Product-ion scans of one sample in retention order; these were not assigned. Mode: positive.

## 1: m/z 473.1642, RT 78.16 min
peak_list = [(116.9690, 0.278), (123.0755, 0.059), (125.1031, 0.058), (164.1491, 0.060), (165.0685, 0.051), (195.0379, 1.000), (198.9432, 0.061), (230.1226, 0.061), (237.0861, 0.356), (279.0988, 0.091), (294.7942, 0.069), (352.3285, 0.060), (371.7921, 0.065), (378.7850, 0.081), (399.2022, 0.055), (453.8161, 0.060)]

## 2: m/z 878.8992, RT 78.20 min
peak_list = [(353.4138, 0.115), (369.2447, 0.050), (438.5156, 0.042), (451.5270, 0.763), (465.6617, 0.769), (495.4236, 0.085), (507.6617, 1.000), (516.5691, 0.051), (521.7226, 0.603), (535.5450, 0.619), (536.3478, 0.101), (549.7036, 0.059), (550.8212, 0.053), (561.6271, 0.062), (563.7233, 0.180), (565.6253, 0.105), (572.5825, 0.058), (577.6883, 0.351), (578.7167, 0.088), (579.6692, 0.502), (580.5886, 0.066), (589.6936, 0.055), (591.7523, 0.077), (592.5815, 0.088), (605.6714, 0.394), (606.5420, 0.061), (607.7611, 0.169), (778.5050, 0.148), (815.9858, 0.078), (841.4377, 0.051), (843.9148, 0.045), (851.5874, 0.059), (857.4587, 0.085), (860.8096, 0.217), (861.7599, 0.352), (862.5221, 0.044)]

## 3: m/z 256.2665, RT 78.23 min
peak_list = [(69.0815, 0.045), (88.1257, 0.081), (112.0764, 0.030), (116.1073, 0.091), (118.9292, 0.050), (123.0767, 0.204), (126.0456, 0.154), (130.1243, 0.080), (136.9464, 0.097), (144.0470, 0.117), (145.1827, 0.035), (148.1076, 0.025), (149.0091, 0.065), (156.1584, 0.080), (165.1254, 0.149), (169.1843, 0.057), (180.0205, 0.102), (181.1608, 0.035), (182.1301, 0.095), (186.1882, 0.105), (193.9999, 0.020), (196.1702, 0.457), (197.0856, 0.196), (200.0758, 0.170), (201.0848, 0.057), (207.1779, 0.041), (210.1557, 0.142), (211.0486, 0.039), (212.1822, 0.116), (214.1055, 0.211), (220.2610, 0.119), (223.2497, 0.050), (224.2237, 0.068), (235.7494, 0.029), (238.1899, 1.000), (239.2478, 0.842)]

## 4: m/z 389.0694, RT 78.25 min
peak_list = [(111.0769, 0.020), (121.0783, 0.034), (123.1171, 0.093), (133.1567, 0.018), (137.1401, 0.037), (151.1422, 0.046), (153.1914, 0.021), (175.1965, 0.021), (193.0714, 0.023), (205.1956, 0.038), (223.2363, 0.019), (224.2774, 0.022), (230.1608, 0.021), (232.0880, 0.028), (274.2267, 0.026), (277.2039, 0.073), (287.3263, 0.025), (300.2917, 0.037), (301.2663, 0.034), (307.3342, 0.035), (311.3459, 0.031), (314.3495, 0.023), (319.3336, 0.019), (329.2766, 0.141), (330.3288, 0.051), (331.2117, 0.108), (332.2911, 0.046), (333.2117, 0.035), (343.3386, 0.021), (344.2868, 0.035), (345.2750, 0.054), (346.3688, 0.032), (347.4009, 0.093), (362.4189, 0.051), (371.2756, 1.000), (372.3005, 0.370)]

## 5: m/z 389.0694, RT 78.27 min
peak_list = [(121.1230, 0.034), (123.0993, 0.036), (129.0092, 0.034), (155.0008, 0.033), (195.1466, 0.077), (209.1786, 0.042), (223.1469, 0.035), (231.0965, 0.074), (233.0163, 0.034), (239.2071, 0.039), (245.1932, 0.042), (249.2968, 0.054), (250.2851, 0.055), (262.0211, 0.060), (267.2802, 0.036), (271.1815, 0.041), (275.2881, 0.163), (277.2968, 0.109), (281.2676, 0.088), (285.3075, 0.038), (300.1110, 0.049), (305.2188, 0.067), (316.6888, 0.034), (329.3755, 0.088), (330.7362, 0.032), (333.3448, 0.067), (337.2694, 0.029), (343.2628, 0.112), (345.3471, 0.078), (357.6829, 0.069), (361.2774, 0.052), (368.3696, 0.065), (371.2231, 1.000), (372.2544, 0.707), (373.0238, 0.037), (381.0216, 0.066)]

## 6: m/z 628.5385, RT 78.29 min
peak_list = [(203.1889, 0.120), (224.1939, 0.060), (225.2001, 0.121), (264.2722, 0.093), (278.3478, 0.087), (290.9310, 0.158), (317.3390, 0.079), (318.9776, 0.058), (327.3874, 0.108), (335.1225, 0.081), (344.2650, 0.092), (355.4217, 0.184), (385.2991, 0.072), (389.2371, 0.082), (415.3775, 0.078), (430.1428, 0.081), (431.4525, 0.082), (470.3471, 0.089), (491.5706, 0.069), (495.5591, 0.128), (499.4364, 0.132), (509.7545, 0.061), (513.5540, 0.086), (523.4277, 0.072), (529.8729, 0.090), (565.5642, 0.114), (572.4248, 0.080), (577.3839, 0.120), (586.6139, 0.158), (587.7578, 0.085), (593.5518, 0.078), (597.4130, 0.069), (605.2473, 0.094), (610.5483, 0.483), (611.5339, 1.000), (612.4544, 0.110)]

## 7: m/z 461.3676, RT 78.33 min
peak_list = [(99.1378, 0.477), (112.9770, 0.071), (141.1006, 0.781), (149.0772, 0.132), (155.0823, 0.556), (167.0918, 0.028), (177.1263, 0.011), (207.1731, 0.014), (249.1612, 0.013), (289.0775, 1.000), (303.2531, 0.898), (304.0159, 0.013), (307.1719, 0.560), (321.2002, 0.335), (321.8819, 0.014), (340.6892, 0.015), (361.2645, 0.021), (369.3965, 0.012), (389.4449, 0.010), (401.4698, 0.018), (405.2980, 0.014), (407.3772, 0.011), (415.3376, 0.023), (420.2700, 0.011), (423.1649, 0.030), (425.2020, 0.056), (427.3560, 0.021), (439.0253, 0.010), (443.2692, 0.121), (444.3367, 0.047)]

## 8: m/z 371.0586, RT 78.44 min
peak_list = [(129.0507, 0.030), (146.9915, 0.029), (161.0713, 0.024), (195.0546, 0.206), (203.1162, 0.019), (237.0865, 0.019), (241.2740, 0.020), (259.2011, 0.090), (260.2150, 0.012), (268.9921, 0.037), (286.9838, 0.021), (295.0957, 0.099), (311.0321, 0.088), (313.1162, 0.022), (329.0459, 1.000), (352.2302, 0.017), (353.1240, 0.173), (355.1088, 0.333)]

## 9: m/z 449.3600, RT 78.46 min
peak_list = [(85.0956, 0.353), (99.0585, 0.238), (100.0715, 0.138), (141.1230, 0.792), (142.1001, 0.604), (143.1253, 0.175), (149.0870, 0.047), (150.0327, 0.021), (151.1243, 0.032), (162.1631, 0.019), (219.7890, 0.016), (231.0619, 0.018), (235.2493, 0.019), (239.1834, 0.034), (289.1390, 0.359), (290.1703, 0.778), (291.1726, 1.000), (295.1894, 0.052), (307.3145, 0.093), (308.2486, 0.347), (309.2033, 0.314), (319.2654, 0.022), (338.3300, 0.017), (341.3178, 0.025), (345.3926, 0.018), (375.4648, 0.030), (376.6636, 0.019), (377.4477, 0.046), (389.2892, 0.095), (393.1962, 0.044), (399.0832, 0.023), (407.4816, 0.039), (413.3967, 0.039), (431.3953, 0.513), (432.2869, 0.051), (433.1932, 0.054)]

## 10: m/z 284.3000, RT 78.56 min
peak_list = [(126.1352, 0.015), (127.1401, 0.021), (135.1555, 0.030), (138.1554, 0.024), (139.1165, 0.025), (151.1636, 0.024), (157.1454, 0.035), (166.0934, 0.020), (181.2080, 0.013), (192.2422, 0.025), (213.2518, 0.026), (223.1026, 0.031), (224.2758, 0.024), (225.2227, 0.019), (226.2026, 0.016), (228.2754, 0.036), (240.1857, 0.014), (242.1980, 0.026), (248.2937, 0.153), (249.2722, 0.446), (252.3112, 0.015), (266.2798, 0.363), (267.3000, 1.000), (268.0854, 0.026)]

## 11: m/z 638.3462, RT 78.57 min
peak_list = [(119.9837, 0.011), (219.7453, 0.011), (337.0273, 0.050), (338.0338, 0.013), (393.0901, 0.112), (394.0946, 0.067), (470.1261, 0.019), (525.1860, 0.087), (526.1894, 0.251), (581.2487, 0.126), (582.2523, 1.000)]

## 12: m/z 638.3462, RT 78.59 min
peak_list = [(526.2645, 0.037), (581.3154, 0.133), (582.3542, 1.000), (583.3007, 0.039), (619.9391, 0.024), (620.8036, 0.052), (621.5635, 0.117)]

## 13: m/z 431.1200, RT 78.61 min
peak_list = [(109.1193, 0.023), (141.1603, 0.031), (163.0654, 0.022), (195.0465, 0.058), (208.9793, 0.136), (210.9463, 0.034), (237.1384, 0.533), (291.0780, 0.022), (305.1971, 0.023), (307.2537, 0.019), (311.3880, 0.037), (318.1309, 0.038), (318.9839, 0.485), (320.8613, 1.000), (321.7779, 0.075), (332.1874, 0.031), (341.0717, 0.041), (343.0024, 0.257), (352.2747, 0.031), (353.1429, 0.028), (357.1744, 0.018), (359.4240, 0.024), (361.0759, 0.030), (370.3809, 0.023), (372.8728, 0.020), (374.0888, 0.032), (375.2274, 0.150), (381.4449, 0.023), (386.2092, 0.040), (387.3826, 0.030), (389.2003, 0.017), (394.8398, 0.020), (395.4723, 0.089), (403.3849, 0.033), (413.3082, 0.481), (414.2632, 0.191)]

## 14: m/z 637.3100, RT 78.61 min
peak_list = [(337.0263, 0.012), (393.0910, 0.064), (525.1860, 0.174), (581.2495, 1.000), (637.3121, 0.374)]

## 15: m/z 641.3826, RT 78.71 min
peak_list = [(155.1319, 0.076), (194.9990, 1.000), (227.0834, 0.041), (241.2497, 0.042), (267.1126, 0.053), (283.3150, 0.087), (307.1800, 0.035), (311.2508, 0.086), (343.2864, 0.033), (361.4221, 0.066), (370.1144, 0.035), (385.3837, 0.056), (427.2463, 0.059), (447.3089, 0.235), (469.6950, 0.039), (472.6585, 0.038), (487.5255, 0.039), (500.7122, 0.035), (507.3074, 0.053), (527.3661, 0.059), (537.5203, 0.087), (541.6867, 0.066), (543.4865, 0.088), (561.8017, 0.053), (564.7063, 0.043), (567.4526, 0.131), (581.4567, 0.160), (582.3830, 0.046), (583.5090, 0.071), (584.3689, 0.071), (585.5535, 0.071), (596.3688, 0.056), (622.7404, 0.088), (623.6044, 0.535), (624.5662, 0.375), (633.2937, 0.091)]

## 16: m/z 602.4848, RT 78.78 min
peak_list = [(142.1393, 0.390), (156.1007, 0.240), (175.0783, 0.101), (239.0481, 0.095), (249.9769, 0.084), (292.0482, 0.118), (396.3386, 0.194), (408.3831, 0.143), (418.2850, 0.096), (447.4585, 0.092), (462.2577, 0.379), (463.4555, 0.068), (472.4787, 0.144), (475.6884, 0.091), (476.3869, 0.229), (484.9621, 0.076), (490.0710, 0.173), (504.7711, 0.075), (521.6452, 0.074), (527.9859, 0.074), (531.3765, 0.073), (534.4062, 0.103), (541.6096, 0.072), (543.5407, 0.097), (544.4189, 0.087), (545.4020, 0.110), (553.3496, 0.133), (555.4565, 0.132), (560.2504, 0.148), (566.5444, 0.141), (567.5310, 0.276), (568.7663, 0.075), (583.8300, 0.358), (584.5626, 0.929), (585.5361, 1.000), (594.3410, 0.094)]

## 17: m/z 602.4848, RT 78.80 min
peak_list = [(142.1340, 0.178), (156.1036, 0.541), (235.2587, 0.047), (238.0963, 0.075), (268.2671, 0.046), (328.3607, 0.049), (337.1774, 0.084), (342.6998, 0.047), (346.2070, 0.041), (376.2191, 0.067), (381.2102, 0.107), (383.3492, 0.048), (414.2782, 0.044), (416.4143, 0.063), (432.2713, 0.048), (437.1929, 0.076), (448.3584, 0.055), (461.4596, 0.042), (462.2402, 0.050), (468.2289, 0.078), (503.2514, 0.073), (523.4875, 0.059), (526.6051, 0.071), (527.2947, 0.052), (539.6154, 0.041), (540.2933, 0.042), (542.3036, 0.080), (551.7064, 0.075), (555.4477, 0.105), (566.8704, 0.094), (567.5110, 0.074), (568.6813, 0.148), (573.9755, 0.050), (574.7648, 0.069), (584.4565, 1.000), (585.4601, 0.466)]

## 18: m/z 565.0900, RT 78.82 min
peak_list = [(170.1058, 0.014), (195.0556, 0.015), (215.1644, 0.040), (241.1794, 0.024), (252.1765, 0.016), (271.2536, 0.159), (277.2434, 0.040), (279.1693, 0.036), (281.2851, 0.359), (285.1387, 0.013), (293.1449, 0.020), (295.0221, 0.030), (299.3402, 0.094), (309.3295, 0.375), (313.2847, 0.031), (315.3703, 0.014), (328.3382, 0.022), (329.2956, 0.013), (335.2780, 0.138), (371.0897, 0.130), (377.1685, 0.020), (408.4104, 0.015), (431.1732, 0.015), (453.1837, 0.143), (467.5537, 0.015), (479.3203, 0.019), (504.4175, 0.021), (505.3651, 0.022), (507.7785, 0.017), (509.2436, 1.000), (510.6011, 0.017), (529.5831, 0.016), (546.6826, 0.118), (547.6492, 0.259), (548.4241, 0.054), (557.1304, 0.015)]

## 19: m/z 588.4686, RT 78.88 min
peak_list = [(128.1003, 0.195), (142.1163, 0.978), (157.0905, 0.075), (158.0951, 0.041), (165.0564, 0.069), (202.1476, 0.075), (219.1896, 0.058), (253.2797, 0.103), (261.2550, 0.074), (296.1582, 0.071), (299.3523, 0.050), (340.1255, 0.070), (383.1722, 0.103), (386.1279, 0.057), (395.1906, 0.110), (398.2693, 0.140), (400.0351, 0.064), (409.3307, 0.039), (419.3553, 0.041), (425.7592, 0.039), (435.4198, 0.062), (461.7069, 0.158), (463.3166, 0.040), (476.5244, 0.065), (484.6804, 0.041), (494.3598, 0.047), (501.4523, 0.066), (518.7159, 0.100), (529.2673, 0.088), (546.6365, 0.057), (552.2769, 0.079), (569.8655, 0.061), (570.5456, 0.872), (571.5604, 1.000), (573.1271, 0.057), (580.3326, 0.052)]

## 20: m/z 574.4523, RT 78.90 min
peak_list = [(128.0478, 1.000), (142.1582, 0.083), (193.0176, 0.069), (199.0959, 0.072), (221.2650, 0.075), (238.1236, 0.076), (249.2011, 0.076), (275.2589, 0.071), (284.3454, 0.104), (308.3531, 0.071), (344.3829, 0.071), (346.1473, 0.067), (370.4077, 0.080), (386.3543, 0.130), (390.0993, 0.072), (396.4254, 0.078), (428.2027, 0.078), (433.4247, 0.142), (446.4364, 0.068), (447.3110, 0.375), (460.7332, 0.077), (461.8648, 0.184), (503.5445, 0.121), (514.3417, 0.256), (515.4956, 0.127), (516.3312, 0.170), (518.6554, 0.134), (528.5336, 0.113), (532.4295, 0.072), (539.6476, 0.144), (542.2877, 0.064), (553.3489, 0.076), (556.4692, 0.667), (557.4618, 0.387), (558.0873, 0.069), (558.7012, 0.075)]

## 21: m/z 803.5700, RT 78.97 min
peak_list = [(204.1860, 0.076), (219.1176, 1.000), (220.1684, 0.685), (221.2123, 0.145), (379.2947, 0.053), (383.2735, 0.064), (402.6503, 0.092), (423.3409, 0.076), (434.4179, 0.051), (438.2747, 0.074), (441.1851, 0.052), (449.3923, 0.094), (490.6762, 0.054), (504.5544, 0.049), (519.4990, 0.075), (531.4343, 0.069), (533.5463, 0.055), (557.5598, 0.076), (560.5266, 0.117), (578.5569, 0.110), (591.6561, 0.050), (603.5426, 0.047), (622.5154, 0.073), (709.3036, 0.349), (710.4283, 0.183), (720.0051, 0.072), (729.5416, 0.067), (747.7551, 0.097), (750.7668, 0.069), (752.3110, 0.049), (757.8040, 0.091), (768.2261, 0.053), (775.9165, 0.094), (785.8143, 0.505), (786.6984, 0.298), (794.8799, 0.060)]

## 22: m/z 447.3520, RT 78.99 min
peak_list = [(85.1086, 0.275), (141.0985, 0.807), (149.0660, 0.071), (289.1278, 1.000), (307.1943, 0.329)]

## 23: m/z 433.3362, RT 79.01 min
peak_list = [(85.0683, 0.484), (124.9909, 0.020), (127.1339, 0.626), (141.0206, 0.608), (148.9693, 0.272), (167.1220, 0.013), (210.9596, 0.026), (214.1743, 0.016), (223.1335, 0.016), (245.0240, 0.021), (273.0529, 0.019), (274.0588, 0.066), (275.1119, 1.000), (275.9978, 0.023), (279.1677, 0.035), (281.2199, 0.013), (289.0689, 0.998), (293.1514, 0.272), (307.1537, 0.258), (309.2630, 0.014), (318.9981, 0.092), (319.9606, 0.030), (320.9196, 0.490), (322.0508, 0.016), (322.8925, 0.382), (324.1246, 0.014), (329.1990, 0.025), (355.2610, 0.015), (372.4025, 0.016), (374.3184, 0.015), (377.1077, 0.081), (378.1382, 0.037), (397.4044, 0.023), (414.4361, 0.032), (415.2916, 0.132), (416.2759, 0.144)]

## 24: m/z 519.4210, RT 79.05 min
peak_list = [(151.1656, 0.057), (195.1403, 0.085), (205.2578, 0.078), (209.2116, 0.044), (219.2550, 0.065), (269.2666, 0.058), (281.0812, 0.094), (283.3243, 0.231), (297.3262, 0.116), (311.3812, 0.180), (313.2116, 0.073), (330.0823, 0.045), (347.2630, 0.043), (348.1064, 0.051), (373.4292, 0.046), (379.3660, 0.105), (389.4741, 0.067), (391.3280, 0.044), (404.4438, 0.044), (429.4426, 0.052), (445.2068, 0.044), (459.2410, 0.134), (461.4653, 0.071), (473.4845, 0.109), (475.3550, 0.066), (477.4626, 0.077), (478.5403, 0.051), (483.4143, 0.136), (488.6664, 0.060), (491.5418, 0.079), (500.5335, 0.154), (501.5042, 1.000), (502.4105, 0.253), (503.1746, 0.543), (504.3730, 0.046), (510.8977, 0.083)]

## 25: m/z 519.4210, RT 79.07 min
peak_list = [(146.9844, 0.035), (195.1100, 0.108), (205.1826, 0.044), (217.1756, 0.068), (237.0228, 0.080), (239.0457, 0.055), (241.2705, 0.054), (265.2294, 0.077), (283.1810, 0.074), (285.3461, 0.107), (293.2648, 0.049), (325.2115, 0.043), (349.4129, 0.058), (351.0967, 0.051), (359.0722, 0.059), (361.2807, 0.037), (390.1304, 0.058), (392.0353, 0.041), (407.2529, 0.047), (431.4409, 0.036), (432.4258, 0.036), (443.4068, 0.046), (459.3910, 0.154), (460.3379, 0.041), (461.3002, 0.080), (464.6903, 0.055), (465.3846, 0.054), (475.4601, 0.048), (477.3063, 0.080), (483.5752, 0.049), (485.6859, 0.056), (489.2544, 0.036), (501.4639, 1.000), (502.3892, 0.309), (503.3196, 0.083), (504.1853, 0.048)]

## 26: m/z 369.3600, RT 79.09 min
peak_list = [(123.1440, 0.170), (151.1655, 0.132), (161.1277, 0.687), (175.1826, 0.391), (181.1631, 0.065), (189.2441, 0.673), (191.1944, 0.193), (193.2032, 0.140), (195.2316, 0.069), (201.2242, 0.256), (203.2579, 0.569), (215.2462, 0.568), (217.2134, 0.325), (237.2640, 0.066), (243.2234, 1.000), (255.2309, 0.084), (257.3240, 0.735), (260.2759, 0.082), (261.2945, 0.268), (287.3150, 0.705), (295.2816, 0.119), (299.3517, 0.134), (309.2802, 0.160), (310.2244, 0.092), (311.1906, 0.065), (313.3899, 0.508), (327.1464, 0.418), (328.1549, 0.081), (333.2716, 0.073), (341.3728, 0.075), (351.4101, 0.957), (352.3224, 0.208)]

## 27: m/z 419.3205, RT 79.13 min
peak_list = [(95.0198, 0.032), (98.0423, 0.024), (99.0875, 0.056), (109.1092, 0.022), (123.0995, 0.021), (141.0805, 0.071), (149.0325, 0.165), (155.1036, 0.021), (214.0235, 0.029), (221.2705, 0.020), (231.2028, 0.050), (236.1917, 0.033), (261.1128, 0.207), (271.2978, 0.040), (274.1815, 0.077), (275.1324, 1.000), (279.2449, 0.090), (289.2244, 0.278), (291.0812, 0.019), (293.2299, 0.352), (305.3404, 0.028), (311.1178, 0.021), (313.3630, 0.020), (319.1741, 0.021), (336.9302, 0.059), (358.2738, 0.026), (359.3169, 0.135), (362.2534, 0.062), (363.1655, 0.044), (377.8004, 0.036), (383.3359, 0.028), (389.3564, 0.034), (392.3069, 0.022), (401.3416, 0.457), (402.1851, 0.140), (408.0756, 0.028)]

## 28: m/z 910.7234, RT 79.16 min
peak_list = [(311.2244, 0.071), (353.4139, 0.039), (365.1970, 0.022), (411.3655, 0.102), (474.3835, 0.021), (492.2672, 0.058), (497.3789, 0.089), (510.6025, 0.036), (522.4568, 0.102), (608.5723, 0.066), (609.5310, 0.044), (612.7980, 0.136), (679.3544, 0.099), (685.5828, 0.060), (699.7229, 0.057), (814.2456, 0.079), (818.2976, 0.087), (832.8044, 0.060), (850.7428, 0.046), (853.1108, 0.069), (863.6682, 0.090), (865.7885, 0.077), (875.2736, 0.039), (883.7131, 0.069), (892.9631, 1.000)]

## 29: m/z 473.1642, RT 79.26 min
peak_list = [(116.9693, 0.291), (138.0162, 0.057), (142.0062, 0.050), (168.9347, 0.047), (168.9397, 0.046), (195.0380, 1.000), (237.0850, 0.391), (255.8201, 0.061), (258.1683, 0.057), (361.9754, 0.064), (411.8417, 0.056)]

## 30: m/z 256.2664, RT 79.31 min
peak_list = [(57.0829, 0.066), (95.1042, 0.039), (102.0774, 0.081), (115.1395, 0.032), (124.1169, 0.056), (128.9919, 0.055), (130.0320, 0.078), (144.0423, 0.375), (149.1683, 0.063), (152.1987, 0.222), (156.9504, 0.067), (166.0005, 0.045), (168.0891, 0.091), (172.2067, 0.065), (180.0244, 0.174), (183.1045, 0.086), (186.1789, 0.030), (193.1354, 0.066), (196.1845, 0.670), (197.1661, 0.151), (200.2172, 0.401), (202.2103, 0.183), (203.2589, 0.176), (209.0812, 0.113), (211.9406, 0.072), (212.8944, 0.115), (214.2043, 0.128), (215.1046, 0.054), (220.2383, 0.174), (221.0980, 0.054), (238.2254, 1.000), (239.1338, 0.524), (239.9906, 0.107)]

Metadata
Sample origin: Mus musculus
Instrument: LTQ Orbitrap Velos
Preparation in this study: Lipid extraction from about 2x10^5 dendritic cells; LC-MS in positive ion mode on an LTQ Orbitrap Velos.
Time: 8 h
Method: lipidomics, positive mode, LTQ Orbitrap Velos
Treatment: mock inoculum
Material: dendritic cells
Title: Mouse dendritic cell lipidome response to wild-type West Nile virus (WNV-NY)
